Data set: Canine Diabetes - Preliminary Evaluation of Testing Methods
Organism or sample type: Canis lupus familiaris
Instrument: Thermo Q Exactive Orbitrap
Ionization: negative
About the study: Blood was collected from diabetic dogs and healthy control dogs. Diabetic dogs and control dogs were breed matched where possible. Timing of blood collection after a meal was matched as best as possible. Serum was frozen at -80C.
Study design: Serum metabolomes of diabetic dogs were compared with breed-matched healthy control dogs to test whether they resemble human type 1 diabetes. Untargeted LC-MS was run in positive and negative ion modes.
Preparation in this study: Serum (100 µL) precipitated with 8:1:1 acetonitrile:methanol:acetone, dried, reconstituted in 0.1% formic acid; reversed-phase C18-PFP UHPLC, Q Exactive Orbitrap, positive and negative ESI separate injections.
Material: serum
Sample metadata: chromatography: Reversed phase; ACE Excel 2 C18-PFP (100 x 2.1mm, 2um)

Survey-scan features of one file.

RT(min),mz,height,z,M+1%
11.50,248.9802,3.3e5,1,5
11.50,146.9610,1.2e5,-,-
11.51,243.1599,3.6e5,1,14
11.52,277.1443,2.0e5,1,17
11.52,345.1317,1.1e5,1,21
11.52,323.1499,1.1e5,1,20
11.53,119.9470,1.5e5,-,-
11.54,102.9566,5.1e5,-,-
11.55,180.8996,1.2e5,-,-
11.56,258.9156,8.7e4,-,-
11.56,513.2450,9.1e4,1,35
11.58,146.9660,1.5e5,-,-
11.59,271.1087,1.3e5,1,17
11.60,242.9433,3.7e5,-,-
11.61,197.9631,1.1e5,-,-
11.62,180.1029,2.4e5,1,10
11.63,484.2680,6.8e5,1,24
11.63,196.0250,8.8e4,-,-
11.65,253.1444,1.7e5,1,17
11.65,365.2098,1.3e5,1,23
11.66,93.0074,1.0e5,-,-
11.66,397.2205,3.1e5,1,25
11.69,227.1288,1.7e5,1,13
11.69,331.2496,1.1e5,1,22
11.70,584.3567,3.4e5,1,29
11.74,306.1744,1.5e5,1,16
11.74,604.3255,8.5e4,1,29
11.75,445.2960,2.1e5,1,32
11.77,311.1863,1.8e5,1,20
11.78,193.0869,8.8e4,1,11
11.80,227.1288,2.1e5,1,13
11.81,180.9730,3.6e5,-,-
11.81,325.2019,1.3e5,1,18
11.83,376.2256,8.3e4,1,16
11.85,311.2227,9.3e4,1,19
11.86,207.1389,1.7e5,1,14
11.87,201.9912,1.6e5,1,9
11.88,331.2491,1.2e5,1,21
11.90,307.1549,1.0e5,1,17
11.95,240.0877,1.3e5,1,12
11.96,314.1609,2.5e5,1,18
11.96,113.9889,1.8e5,-,-
11.96,88.9877,1.5e5,-,-
12.00,257.1758,2.0e5,1,17
12.00,309.1707,4.3e5,1,20
12.04,104.9537,1.9e5,-,-
12.05,214.0874,8.3e4,1,21
12.07,265.1443,9.8e4,1,19
12.09,236.1416,8.8e4,1,14
12.09,177.0919,8.6e4,-,-
12.10,88.9877,1.2e5,-,-
12.11,361.1631,4.3e5,1,21
12.11,329.1523,1.7e5,1,18
12.11,236.1055,1.5e5,1,14
12.11,221.1543,1.3e5,1,18
12.12,395.2436,9.2e4,1,23
12.12,285.1244,1.7e5,1,19
12.17,377.1580,8.9e4,1,21
12.19,207.1389,2.8e5,1,16
12.20,243.1963,1.1e5,1,18
12.21,307.1913,1.1e5,1,18
12.23,136.8947,1.1e5,-,-
12.30,92.0066,2.3e5,-,-
12.31,248.9603,1.9e5,-,-
12.33,435.2962,2.9e5,1,25
12.33,425.2677,1.2e5,1,23
12.38,512.2992,5.4e5,1,26
12.38,277.1807,1.7e5,1,19
12.42,378.2412,3.0e5,1,21
12.42,309.1707,2.4e5,1,20
12.43,93.0074,8.9e4,-,-
12.45,90.9332,8.7e4,-,-
12.48,271.1914,1.1e5,1,18
12.49,498.2627,3.0e5,1,26
12.50,309.1706,4.0e5,1,19
12.51,562.3148,9.3e4,1,34
12.53,785.4738,2.1e5,1,54
12.53,437.2403,1.2e5,1,25
12.54,93.0074,9.7e4,-,-
12.55,488.2378,1.1e5,-,-
12.55,654.3025,1.1e5,1,33
12.56,580.2865,2.7e5,1,28
12.56,502.2706,1.9e5,1,26
12.57,191.1077,5.2e5,1,13
12.57,129.9758,2.5e5,-,-
12.59,92.0250,1.8e5,-,-
12.61,435.2499,2.0e5,1,24
12.61,307.1162,1.1e5,1,15
12.61,498.2626,2.8e5,1,26
12.64,538.3148,2.2e5,1,26
12.65,562.3148,4.8e5,1,32
12.67,654.3023,2.5e5,1,35
12.68,576.2861,1.8e5,1,28
12.69,315.2538,4.0e5,1,18
12.71,412.9662,5.3e5,1,9
12.71,556.3254,1.8e5,1,25
12.72,368.9762,2.5e5,-,-
12.73,239.1287,1.3e5,1,19
12.74,89.0240,1.4e5,-,-
12.74,261.1129,1.0e5,1,18
12.75,544.2679,8.6e4,1,37
12.76,361.1631,6.3e5,1,20
12.76,393.1008,1.8e5,1,30
12.76,329.1522,1.2e5,1,21
12.76,351.1343,9.4e4,-,-
12.79,313.0784,4.1e5,1,23
12.80,606.3022,1.2e5,1,27
12.80,528.2839,8.5e4,1,30
12.82,112.9986,1.6e5,-,-
12.82,347.1837,3.7e5,1,20
12.84,92.0250,1.8e5,-,-
12.84,90.9332,9.0e4,-,-
12.86,260.9160,1.4e5,-,-
12.88,476.2781,3.9e5,1,27
12.88,112.9986,1.7e5,-,-
12.89,249.1494,1.0e5,1,16
12.90,520.2678,2.0e5,1,29
12.91,279.1963,2.0e5,1,18
12.92,146.9659,1.2e5,-,-
12.92,544.2678,4.2e5,1,29
12.92,524.2780,6.9e5,1,30
12.93,92.0066,2.1e5,-,-
12.93,249.1130,1.6e5,1,16
12.94,263.1651,1.3e5,1,20
12.94,174.8870,8.6e4,-,-
12.95,383.2413,2.9e5,1,22
12.95,285.2070,1.9e5,1,17
12.95,351.2306,1.4e5,1,19
12.97,632.3179,3.6e5,1,32
12.97,636.2607,1.7e5,1,40
12.97,554.3018,2.6e5,1,31
12.97,92.0066,2.2e5,-,-
12.99,295.1548,3.0e5,1,19
12.99,656.3180,2.6e5,1,34
12.99,165.8944,2.2e5,-,-
12.99,578.3017,1.7e5,1,37
12.99,660.2611,1.2e5,1,41
12.99,163.8973,6.2e5,-,-
12.99,121.9046,1.5e5,-,-
12.99,153.8685,1.3e5,-,-
12.99,680.3181,9.4e4,1,42
13.01,112.9986,1.5e5,-,-
13.01,155.8657,8.5e4,-,-
13.02,96.9693,1.4e5,-,-
13.03,160.9354,2.9e5,-,-
13.03,146.9660,9.3e4,-,-
13.03,544.2657,1.6e5,1,29
13.03,194.9057,9.3e4,-,-
13.04,526.3156,5.4e5,1,30
13.04,118.9237,9.5e4,-,-
13.04,568.2654,9.3e4,1,34
13.05,96.9693,1.4e5,-,-
13.07,538.3151,1.5e5,1,28
13.09,119.9075,4.5e5,-,-
13.10,602.3020,1.0e5,-,-
13.10,313.2383,8.8e4,1,23
13.10,680.3181,1.6e5,1,39
13.10,684.2608,8.6e4,1,47
13.11,130.9362,8.8e4,-,-
13.11,656.3180,3.2e5,1,34
13.11,578.3018,2.5e5,1,33
13.11,660.2609,2.1e5,1,40
13.11,174.9259,1.3e5,-,-
13.11,89.0240,1.3e5,-,-
13.11,528.3039,1.3e5,1,31
13.12,633.3211,2.5e5,1,22
13.12,554.3020,6.8e5,1,29
13.12,265.1477,4.8e5,1,16
13.12,504.3039,2.4e5,-,-
13.13,636.2608,5.3e5,1,38
13.13,712.2614,8.5e4,1,42
13.13,526.2930,3.4e5,1,33
13.13,361.1634,9.5e4,1,23
13.15,92.0250,1.9e5,-,-
13.15,279.1963,4.3e5,1,19
13.16,475.3060,9.0e4,1,31
13.17,297.1527,2.3e5,-,-
13.18,224.0927,2.6e5,1,12
13.18,112.9986,1.4e5,-,-
13.18,295.2275,3.3e5,1,21
13.19,266.1031,9.8e4,1,8
13.19,155.8656,8.8e4,-,-
13.20,153.8685,1.2e5,-,-
13.21,682.3333,9.0e4,1,39
13.23,119.9469,8.8e4,-,-
13.23,277.1806,2.2e5,1,20
13.24,96.9693,1.4e5,-,-
13.24,319.2275,1.1e5,1,22
13.25,452.2782,4.0e5,1,23
13.25,92.0249,1.8e5,-,-
13.25,112.9986,1.4e5,-,-
13.25,163.0624,1.1e5,-,-
13.25,107.0441,1.0e5,-,-
13.26,526.2934,5.1e5,1,31
13.26,552.3303,1.2e5,-,-
13.26,313.2383,1.1e5,1,22
13.27,271.2276,4.1e5,1,22
13.28,99.9254,2.5e5,-,-
13.29,260.9160,1.5e5,-,-
13.29,90.9331,9.7e4,-,-
13.29,146.9659,9.0e4,-,-
13.33,590.3461,2.9e5,1,35
13.33,92.0250,1.9e5,-,-
13.33,112.9986,1.4e5,-,-
13.33,682.3334,2.1e5,1,42
13.33,686.2766,1.6e5,1,46
13.33,604.3172,1.6e5,1,30
13.33,300.0668,1.2e5,1,25
13.37,612.2607,3.0e5,1,38
13.37,530.3016,2.6e5,1,28
13.37,608.3178,3.7e5,1,30
13.38,502.2937,9.1e4,1,24
13.39,112.9986,1.4e5,-,-
13.40,87.0083,1.6e5,-,-
13.41,311.2226,1.4e5,1,20
13.43,99.9254,2.6e5,-,-
13.43,96.9693,1.2e5,-,-
13.43,160.9353,3.8e5,-,-
13.44,552.2032,1.4e5,1,36
13.44,520.2655,1.9e5,-,-
13.45,89.0240,1.1e5,-,-
13.45,269.1310,1.6e5,-,-
13.45,385.1994,1.0e5,1,23
13.46,478.2938,1.3e5,1,30
13.46,162.9309,9.0e4,-,-
13.46,658.3336,8.3e4,1,32
13.47,92.0250,2.0e5,-,-
13.47,112.9986,1.3e5,-,-
13.47,218.8533,1.6e5,-,-
13.47,96.9693,1.2e5,-,-
13.47,174.8869,1.1e5,-,-
13.47,159.9390,9.2e4,-,-
13.48,216.8534,3.0e5,-,-
13.48,894.5477,8.8e4,-,-
13.49,256.8461,9.9e4,-,-
13.50,309.1738,1.2e5,-,-
13.50,96.9693,1.1e5,-,-
13.51,98.9389,1.3e5,-,-
13.51,295.2277,9.9e4,1,26
13.53,112.9987,1.4e5,-,-
13.54,345.1321,9.5e4,1,20
13.54,89.0240,1.1e5,-,-
13.54,297.2433,8.4e4,1,16
13.54,130.9361,8.3e4,-,-
13.55,92.0249,2.1e5,-,-
13.55,688.2608,1.5e5,-,-
13.55,480.3035,4.3e5,1,26
13.55,98.9389,1.2e5,-,-
13.56,147.9268,1.1e5,-,-
13.56,196.0250,9.8e4,-,-
13.56,680.2484,1.0e5,-,-
13.56,598.2903,8.5e4,-,-
13.57,676.3064,9.0e4,-,-
13.57,614.3464,9.0e4,-,-
13.58,92.0066,2.3e5,-,-
13.59,295.2276,1.4e5,1,21
13.66,248.9603,1.1e5,-,-
13.67,102.9566,2.7e5,-,-
13.67,99.9254,2.6e5,-,-
13.68,231.9315,3.6e5,1,14
13.68,92.0250,2.3e5,-,-
13.68,319.2276,1.6e5,1,30
13.68,311.1685,5.1e5,-,-
13.68,436.2832,1.5e5,1,25
13.68,590.3463,1.1e5,1,38
13.69,616.3617,8.8e4,1,39
13.74,634.3335,6.1e5,1,33
13.74,556.3174,4.4e5,1,31
13.74,714.2768,1.0e5,1,37
13.75,506.3207,1.4e5,1,30
13.75,639.2789,2.9e5,1,35
13.75,558.3151,1.5e5,-,-
13.75,706.2644,9.7e4,-,-
13.76,99.9254,2.6e5,-,-
13.79,526.3513,2.5e5,-,-
13.81,319.2276,2.2e5,1,27
13.82,616.3619,3.1e5,1,36
13.83,104.9536,1.1e5,-,-
13.83,116.9616,9.4e4,-,-
13.84,187.9418,1.0e5,-,-
13.85,608.3580,8.4e4,1,35
13.87,462.2991,2.1e5,1,29
13.87,112.9987,1.4e5,-,-
13.87,102.9331,1.7e5,-,-
13.88,116.8949,8.8e4,-,-
13.88,313.2383,8.5e4,1,25
13.89,165.0407,5.8e5,-,-
13.89,297.2432,8.6e4,1,20
13.91,243.1963,8.6e4,-,-
13.91,355.2042,1.2e5,1,21
13.92,387.2152,4.1e5,1,21
13.92,419.1528,1.6e5,1,29
13.92,116.8961,9.2e4,-,-
13.93,116.8936,8.8e4,1,10
13.95,98.9389,1.7e5,-,-
13.95,466.2938,1.1e5,1,31
13.95,145.9416,1.3e5,-,-
13.95,189.9314,1.9e5,-,-
13.95,116.9620,1.0e5,1,8
13.96,552.3668,2.7e5,1,34
13.96,312.1718,1.0e5,-,-
13.98,99.9254,3.0e5,-,-
13.98,747.5656,1.2e5,-,-
13.98,90.9331,9.1e4,-,-
13.98,260.9160,1.5e5,-,-
13.99,116.8950,1.1e5,-,-
14.00,592.3618,2.3e5,1,30
14.00,291.1601,8.4e4,-,-
14.02,116.9620,1.1e5,1,10
14.02,99.9254,2.9e5,-,-
14.02,92.0250,2.2e5,-,-
14.05,99.9253,2.9e5,-,-
14.07,92.0250,2.5e5,-,-
14.08,626.2764,1.0e5,1,39
14.11,116.9611,1.1e5,-,-
14.12,117.0601,1.1e5,1,9
14.12,116.7947,8.5e4,-,-
14.12,247.1701,1.2e5,1,18
14.12,299.2589,1.5e5,1,22
14.12,116.7979,8.6e4,-,-
14.14,112.9986,1.3e5,-,-
14.15,361.2052,1.5e5,1,23
14.16,116.8945,1.1e5,-,-
14.16,90.9331,1.0e5,-,-
14.17,116.9623,1.1e5,-,-
14.17,167.8366,8.4e4,-,-
14.18,99.9254,3.1e5,-,-
14.18,271.2277,9.2e4,-,-
14.20,116.9620,1.1e5,-,-
14.20,745.5504,8.8e4,-,-
14.21,163.0625,1.2e5,-,-
14.21,132.0566,1.1e5,-,-
14.21,157.0518,9.7e4,-,-
14.21,116.8949,1.1e5,-,-
14.24,895.5517,9.2e4,1,49
14.24,169.8340,1.1e5,-,-
14.25,816.5281,1.1e5,-,-
14.25,299.2590,2.5e5,1,21
14.25,98.9389,1.9e5,-,-
14.26,293.1788,1.9e5,-,-
14.26,153.8685,1.5e5,-,-
14.27,481.3130,9.5e4,-,-
14.28,480.3095,3.6e5,-,-
14.29,148.0516,8.6e4,-,-
14.30,325.1841,4.6e5,-,-
14.31,116.8944,1.2e5,-,-
14.31,212.9107,1.3e5,-,-
14.32,99.9254,3.2e5,-,-
14.33,174.8634,9.3e4,-,-
14.33,199.8508,1.0e5,-,-
14.33,326.1873,9.3e4,-,-
14.33,299.2589,4.4e5,1,18
14.33,174.8870,1.5e5,-,-
14.33,116.9634,1.1e5,-,-
14.34,894.5482,1.7e5,-,-
14.35,184.9158,5.7e5,-,-
14.35,160.9353,6.3e5,-,-
14.35,102.9326,1.8e5,-,-
14.37,116.9615,1.3e5,-,-
14.38,163.0625,1.4e5,-,-
14.39,900.4993,8.8e4,-,-
14.40,112.9986,1.1e5,-,-
14.40,220.8489,1.2e5,-,-
14.40,116.8966,1.1e5,-,-
14.43,205.9662,8.4e4,-,-
14.44,640.2923,4.1e5,1,44
14.44,636.3494,2.5e5,1,38
14.45,558.3331,1.7e5,-,-
14.48,548.2967,1.4e5,1,26
14.48,580.2347,2.3e5,1,36
14.51,148.0517,1.2e5,-,-
14.51,117.0202,9.5e4,-,-
14.51,171.0674,8.4e4,-,-
14.51,99.9254,3.3e5,-,-
14.52,256.8462,2.6e5,-,-
14.53,898.4910,2.7e5,-,-
14.53,159.9391,1.7e5,-,-
14.54,122.0360,1.3e5,-,-
14.54,132.0566,1.0e5,-,-
14.54,121.0520,8.9e4,-,-
14.54,217.8537,1.9e5,-,-
14.54,874.4904,1.0e5,-,-
14.55,218.8533,3.1e5,-,-
14.55,899.4938,1.8e5,-,-
14.55,214.8592,9.9e4,-,-
14.55,924.5068,8.9e4,-,-
14.56,155.8656,9.6e4,-,-
14.56,803.5639,4.8e5,-,-
14.57,161.9353,1.1e5,-,-
14.57,116.8961,1.2e5,-,-
14.57,299.2590,6.6e5,1,21
14.59,328.0982,1.3e5,1,27
14.59,299.0954,1.2e5,1,21
14.59,347.1008,8.5e4,-,-
14.59,99.9254,3.0e5,-,-
14.60,205.9662,9.7e4,-,-
14.61,92.0066,2.1e5,-,-
14.62,708.2804,1.3e5,-,-
14.62,559.3372,2.0e5,-,-
14.62,638.2982,9.9e4,-,-
